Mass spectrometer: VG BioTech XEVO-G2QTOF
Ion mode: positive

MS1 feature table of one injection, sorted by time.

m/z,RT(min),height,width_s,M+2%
251.140,3.11,1.2e3,2,-
295.130,3.11,5.0e2,2,-
707.166,3.11,4.9e2,1,-
710.191,3.11,9.2e2,1,-
551.122,3.11,8.0e2,2,-
728.169,3.11,7.6e2,4,-
713.151,3.11,4.6e2,1,-
1117.206,3.12,7.0e2,1,-
171.101,3.12,6.9e2,3,-
179.033,3.12,6.0e2,2,-
1063.297,3.12,5.7e2,3,-
310.146,3.12,5.2e2,3,-
506.202,3.12,4.5e2,1,-
202.124,3.12,5.3e2,3,-
295.126,3.12,4.8e2,2,-
660.171,3.12,4.8e2,2,-
401.167,3.12,4.8e2,1,-
762.104,3.12,4.6e2,4,-
517.134,3.12,1.3e3,4,-
378.211,3.12,8.6e2,2,-
227.091,3.12,7.2e2,2,-
528.209,3.13,5.2e2,2,-
707.189,3.13,8.7e2,3,-
691.196,3.13,6.3e2,4,47
388.153,3.13,5.7e2,3,-
273.059,3.15,8.7e2,3,-
473.246,3.15,7.9e2,3,-
691.187,3.15,7.7e2,3,39
239.128,3.15,1.4e3,4,-
200.128,3.15,6.6e2,2,-
402.182,3.15,6.5e2,4,-
147.044,3.15,5.8e2,3,-
227.165,3.15,5.0e2,2,-
597.192,3.16,4.8e2,2,-
446.191,3.16,4.5e2,1,-
165.051,3.16,7.1e2,1,-
666.226,3.16,4.9e2,3,-
175.148,3.16,7.1e2,4,-
318.099,3.16,4.9e2,1,-
449.109,3.16,4.8e2,3,-
426.177,3.16,4.8e2,1,-
191.142,3.16,4.7e2,2,-
264.123,3.16,7.9e2,3,-
181.051,3.17,8.1e2,2,-
693.205,3.17,5.2e2,4,-
660.168,3.17,5.2e2,1,-
466.136,3.17,5.0e2,2,-
607.144,3.17,4.9e2,1,-
177.052,3.17,4.8e2,1,-
707.179,3.18,5.4e2,1,-
337.092,3.18,5.2e2,2,-
393.151,3.18,5.4e2,3,-
325.072,3.18,1.1e3,2,-
209.154,3.18,8.0e2,3,-
471.226,3.18,8.0e2,1,-
343.082,3.18,6.5e2,3,-
871.217,3.18,5.3e2,2,-
219.102,3.19,1.6e3,3,-
611.174,3.19,5.2e2,1,-
251.142,3.19,9.1e2,1,-
535.142,3.19,8.3e2,1,-
622.271,3.19,5.0e2,2,-
691.182,3.19,4.8e2,1,-
607.149,3.19,6.8e2,1,-
227.165,3.19,6.5e2,2,-
495.718,3.19,6.0e2,1,-
393.052,3.19,4.8e2,1,-
165.044,3.19,4.5e2,2,-
251.138,3.20,1.0e3,8,-
295.165,3.20,5.1e2,2,-
209.151,3.20,6.1e2,1,-
484.200,3.20,4.7e2,1,-
330.480,3.20,6.7e2,2,-
495.712,3.20,5.6e2,1,-
443.228,3.20,6.5e2,1,-
393.056,3.20,6.3e2,2,-
691.196,3.20,4.7e2,0,-
209.118,3.21,1.1e3,3,-
422.139,3.21,5.8e2,3,-
495.218,3.21,1.6e3,4,-
229.157,3.21,1.2e3,1,-
273.060,3.21,4.7e2,1,-
871.230,3.22,6.4e2,1,-
641.172,3.22,9.6e2,1,-
229.155,3.22,1.4e3,1,-
387.207,3.22,5.1e2,1,-
440.150,3.23,9.1e2,2,-
330.485,3.23,6.2e2,1,-
691.190,3.23,5.8e2,3,-
595.163,3.23,4.9e2,1,-
473.250,3.24,1.2e3,2,-
225.148,3.24,1.4e3,3,-
446.181,3.24,8.3e2,2,-
608.234,3.24,1.2e3,3,-
595.254,3.24,1.0e3,1,-
476.191,3.24,8.2e2,4,-
287.106,3.24,5.0e2,2,-
456.083,3.24,4.8e2,1,-
265.150,3.25,5.9e2,3,-
175.148,3.25,7.2e2,3,-
495.713,3.25,5.8e2,1,-
265.155,3.25,5.6e2,1,-
578.261,3.25,4.6e2,1,-
456.067,3.25,6.5e2,1,-
387.197,3.25,1.5e3,4,-
622.270,3.25,5.4e2,1,-
457.079,3.25,6.5e2,1,-
427.146,3.26,4.6e2,2,-
265.092,3.26,5.6e2,1,-
219.101,3.26,5.2e2,1,-
403.163,3.26,4.9e2,0,-
709.198,3.26,9.0e2,3,-
315.139,3.26,5.1e2,0,-
442.128,3.26,4.5e2,0,-
476.198,3.27,5.7e2,1,-
594.197,3.27,1.0e3,1,-
830.277,3.27,4.6e2,1,-
259.082,3.27,1.0e3,2,-
456.073,3.27,9.1e2,3,-
97.028,3.27,7.4e2,2,-
145.049,3.27,6.6e2,3,-
830.292,3.27,6.5e2,2,-
457.079,3.28,5.3e2,1,-
425.140,3.28,5.2e2,1,-
127.039,3.28,5.9e2,3,-
996.353,3.28,5.2e2,2,-
219.103,3.28,5.0e2,1,-
594.205,3.28,1.0e3,1,-
163.062,3.28,7.0e2,2,-
660.172,3.28,6.0e2,1,-
356.105,3.28,5.5e2,3,-
495.220,3.28,6.3e2,1,-
147.117,3.29,4.7e2,1,-
472.260,3.29,5.0e2,2,-
423.181,3.29,9.1e2,2,-
302.125,3.30,8.1e2,3,-
273.181,3.30,7.4e2,1,-
472.236,3.30,1.4e3,3,-
423.175,3.30,7.3e2,2,-
478.151,3.30,8.2e2,2,-
140.071,3.30,6.6e2,2,-
207.101,3.30,5.7e2,2,-
265.155,3.30,6.0e2,6,-
182.081,3.31,1.4e3,3,-
158.961,3.31,8.0e2,12,-
359.166,3.31,6.2e2,0,-
273.185,3.31,5.3e2,2,-
423.172,3.31,7.0e2,1,-
206.081,3.31,6.3e2,3,-
197.080,3.31,8.1e2,2,-
273.179,3.31,6.7e2,1,-
343.180,3.31,4.9e2,1,-
193.085,3.31,7.1e2,1,-
344.148,3.32,8.3e2,1,-
308.097,3.32,5.8e2,1,-
131.048,3.32,5.5e2,3,-
594.258,3.32,8.5e2,1,-
308.197,3.32,7.7e2,2,-
579.271,3.32,5.8e2,1,-
369.121,3.32,5.7e2,3,-
652.241,3.32,6.1e2,2,-
167.106,3.32,6.0e2,1,-
871.229,3.33,6.6e2,2,-
344.151,3.33,7.9e2,3,-
359.170,3.33,5.6e2,1,-
597.160,3.33,4.8e2,1,-
527.193,3.33,5.4e2,1,-
193.084,3.33,4.8e2,1,-
226.078,3.33,4.9e2,1,-
175.039,3.34,4.9e2,1,-
481.183,3.34,7.9e2,1,-
697.163,3.34,6.2e2,2,-
163.111,3.34,5.6e2,1,-
161.060,3.34,5.4e2,3,-
291.173,3.34,1.0e3,2,-
251.139,3.34,9.5e2,4,-
579.263,3.35,1.0e3,1,-
427.134,3.35,7.7e2,2,-
695.227,3.35,5.4e2,1,-
149.095,3.35,4.7e2,2,-
871.235,3.35,5.0e2,2,-
406.208,3.35,4.8e2,2,-
422.239,3.35,6.0e2,2,-
199.133,3.35,5.9e2,3,-
476.192,3.36,1.4e3,3,-
179.106,3.36,8.5e2,2,-
596.175,3.36,7.5e2,1,-
191.106,3.36,1.2e3,3,-
137.060,3.36,4.8e2,1,-
308.090,3.36,6.8e2,1,-
167.108,3.36,6.6e2,1,-
175.148,3.36,1.5e3,3,-
638.245,3.36,8.4e2,2,-
314.138,3.36,5.7e2,2,-
347.120,3.36,4.5e2,1,-
427.145,3.37,7.2e2,1,-
594.264,3.37,5.4e2,1,-
212.165,3.37,1.1e3,3,-
261.086,3.37,8.6e2,3,-
173.132,3.37,9.7e2,3,-
291.170,3.37,5.3e2,1,-
394.056,3.38,4.5e2,1,-
435.159,3.38,4.8e2,2,-
709.192,3.38,5.1e2,1,-
370.113,3.39,1.1e3,2,-
394.067,3.39,4.8e2,1,-
303.101,3.39,1.1e3,3,-
401.164,3.39,5.4e2,1,-
559.112,3.39,1.2e3,2,-
449.039,3.39,9.9e2,0,-
329.104,3.39,5.8e2,2,-
145.028,3.39,1.1e3,3,-
200.130,3.39,6.4e2,1,-
579.270,3.39,5.2e2,1,-
147.068,3.39,5.0e2,2,-
1116.210,3.39,5.6e2,2,-
762.109,3.40,8.3e2,2,-
261.083,3.40,4.6e2,1,-
372.128,3.40,7.8e2,1,-
559.611,3.40,7.1e2,2,-
129.054,3.40,6.5e2,3,-
210.155,3.40,4.6e2,1,-
147.065,3.40,4.5e2,3,-
492.149,3.40,9.1e2,2,-
398.144,3.40,1.3e3,2,-
449.035,3.40,9.5e2,1,-
157.049,3.40,9.4e2,3,-
175.060,3.40,6.9e2,2,-
763.112,3.40,5.6e2,3,-
560.107,3.40,4.9e2,2,-
173.135,3.40,4.6e2,1,-
394.066,3.41,6.9e2,0,-
227.164,3.41,5.6e2,2,-
472.235,3.41,8.8e2,1,-
139.039,3.41,6.7e2,3,-
354.088,3.41,9.8e2,1,-
200.127,3.41,5.6e2,1,-
462.141,3.41,5.5e2,2,-
251.138,3.42,9.7e2,2,-
578.260,3.42,7.0e2,1,-
830.290,3.42,6.4e2,1,-
449.042,3.42,9.5e2,2,-
830.272,3.42,6.8e2,1,-
341.142,3.42,5.5e2,1,-
830.310,3.43,4.8e2,1,-
462.133,3.43,4.7e2,0,-
449.036,3.43,5.8e2,1,-
339.108,3.43,5.8e2,1,-
478.150,3.43,4.5e2,1,-
342.133,3.43,5.3e2,1,-
707.186,3.43,4.6e2,1,-
330.172,3.44,4.9e2,2,-
385.121,3.44,1.0e3,2,-
369.119,3.44,8.6e2,2,-
341.135,3.44,7.7e2,1,-
538.195,3.44,5.1e2,1,-
341.141,3.44,8.6e2,1,-
506.205,3.45,9.4e2,3,-
830.287,3.45,5.2e2,1,-
195.066,3.45,5.1e2,1,-
480.151,3.45,1.1e3,3,-
612.168,3.45,1.0e3,2,-
151.078,3.45,6.4e2,1,-
754.179,3.45,5.9e2,2,-
251.146,3.45,4.6e2,1,-
389.213,3.46,5.2e2,1,-
826.312,3.46,5.1e2,3,-
608.264,3.46,5.0e2,2,-
199.148,3.46,6.5e2,3,-
190.131,3.46,1.6e3,3,-
451.157,3.46,1.1e3,2,-
164.115,3.46,6.4e2,3,-
593.328,3.46,6.3e2,1,-
145.101,3.46,5.8e2,3,-
774.377,3.46,5.6e2,1,-
369.191,3.47,1.6e3,3,-
123.117,3.47,9.1e2,3,-
137.096,3.47,8.4e2,2,-
171.117,3.47,5.6e2,1,-
388.148,3.47,1.6e3,1,-
251.139,3.47,7.2e2,1,-
440.112,3.47,5.6e2,2,-
85.066,3.47,5.1e2,2,-
430.230,3.47,8.6e2,2,-
165.091,3.47,6.9e2,1,-
85.064,3.47,6.3e2,2,-
217.159,3.47,5.9e2,1,-
151.148,3.47,1.4e3,3,-
227.164,3.47,7.2e2,1,-
471.233,3.47,6.3e2,2,-
191.142,3.47,8.8e2,4,-
451.163,3.47,7.9e2,2,-
355.109,3.47,6.2e2,2,-
121.100,3.48,1.0e3,1,-
162.136,3.48,7.1e2,2,-
151.075,3.48,7.7e2,3,-
421.147,3.48,7.3e2,1,-
325.069,3.48,5.7e2,2,-
774.393,3.48,1.1e3,0,-
130.050,3.48,9.3e2,3,-
389.208,3.48,6.2e2,2,-
136.120,3.48,4.5e2,3,-
427.163,3.48,6.4e2,2,-
227.162,3.48,6.8e2,1,-
165.092,3.48,5.2e2,1,-
209.144,3.49,1.2e3,1,-
830.278,3.49,7.6e2,2,-
295.105,3.49,5.1e2,2,-
596.179,3.49,9.6e2,1,-
173.132,3.49,5.4e2,2,-
426.170,3.49,5.3e2,1,-
400.216,3.49,5.8e2,1,-
107.085,3.49,5.2e2,4,-
463.147,3.50,5.3e2,1,-
459.208,3.50,8.4e2,2,-
499.194,3.50,9.5e2,1,-
433.263,3.50,5.3e2,3,-
388.198,3.50,6.0e2,1,-
470.227,3.51,1.2e3,1,-
233.086,3.51,7.7e2,2,-
233.084,3.51,5.7e2,1,-
463.155,3.51,1.3e3,1,-
459.204,3.51,6.8e2,3,-
339.108,3.51,1.4e3,2,-
371.148,3.51,9.2e2,3,-
355.101,3.52,1.0e3,2,-
436.126,3.52,5.3e2,1,-
611.173,3.52,4.9e2,1,-
478.111,3.52,4.7e2,1,-
622.271,3.52,6.2e2,1,-
670.242,3.52,5.4e2,1,-
442.230,3.52,8.3e2,2,-
209.156,3.52,8.1e2,1,-
325.114,3.52,5.8e2,1,-
471.241,3.52,4.5e2,1,-
669.244,3.53,1.2e3,1,-
263.150,3.53,6.0e2,2,-
463.160,3.53,1.1e3,2,-
145.049,3.53,5.3e2,3,-
604.260,3.53,4.6e2,1,-
436.120,3.53,5.4e2,1,-
273.073,3.54,4.8e2,1,-
645.145,3.54,8.9e2,2,-
531.148,3.54,8.1e2,3,-
133.101,3.54,5.2e2,2,-
442.229,3.54,6.1e2,1,-
216.124,3.54,5.0e2,2,-
470.222,3.55,6.8e2,1,-
176.151,3.55,4.6e2,2,-
627.179,3.55,6.7e2,1,-
355.106,3.56,7.9e2,1,-
173.133,3.56,1.2e3,3,-
709.200,3.56,4.9e2,4,-
360.173,3.56,6.0e2,2,-
337.093,3.56,1.1e3,1,-
251.140,3.56,1.1e3,7,-
636.248,3.57,1.4e3,3,-
627.166,3.57,1.3e3,2,-
620.252,3.57,9.0e2,2,-
164.042,3.57,6.7e2,4,-
330.133,3.57,1.3e3,3,-
668.249,3.57,6.3e2,1,-
337.089,3.57,8.9e2,1,-
803.200,3.58,5.1e2,2,-
355.099,3.58,7.6e2,1,-
620.264,3.58,5.3e2,1,-
419.170,3.59,4.9e2,1,-
625.174,3.59,9.4e2,2,-
183.136,3.59,4.6e2,1,-
402.161,3.59,1.2e3,1,-
209.157,3.59,5.7e2,1,-
368.175,3.60,5.0e2,1,-
209.116,3.60,4.8e2,3,-
235.097,3.60,1.0e3,2,-
419.175,3.60,6.0e2,1,-
165.127,3.60,5.9e2,3,-
173.060,3.60,5.8e2,2,-
504.266,3.60,4.5e2,2,-
355.104,3.60,6.5e2,2,-
470.230,3.60,6.2e2,2,-
330.111,3.60,6.7e2,1,-
781.248,3.60,6.6e2,1,-
627.171,3.60,4.6e2,1,-
374.147,3.60,4.6e2,2,-
383.146,3.60,8.5e2,2,-
217.086,3.60,5.2e2,2,-
369.131,3.60,6.0e2,1,-
551.759,3.61,5.0e2,2,-
351.108,3.61,1.2e3,3,-
419.162,3.61,5.7e2,1,-
158.961,3.61,8.7e2,10,-
607.281,3.61,5.1e2,3,-
709.195,3.61,4.7e2,2,-
155.106,3.61,7.8e2,6,-
330.106,3.61,5.7e2,1,-
625.185,3.61,5.6e2,1,-
606.268,3.61,1.2e3,1,-
183.136,3.61,4.6e2,2,-
209.153,3.62,9.5e2,2,-
638.244,3.62,5.7e2,2,-
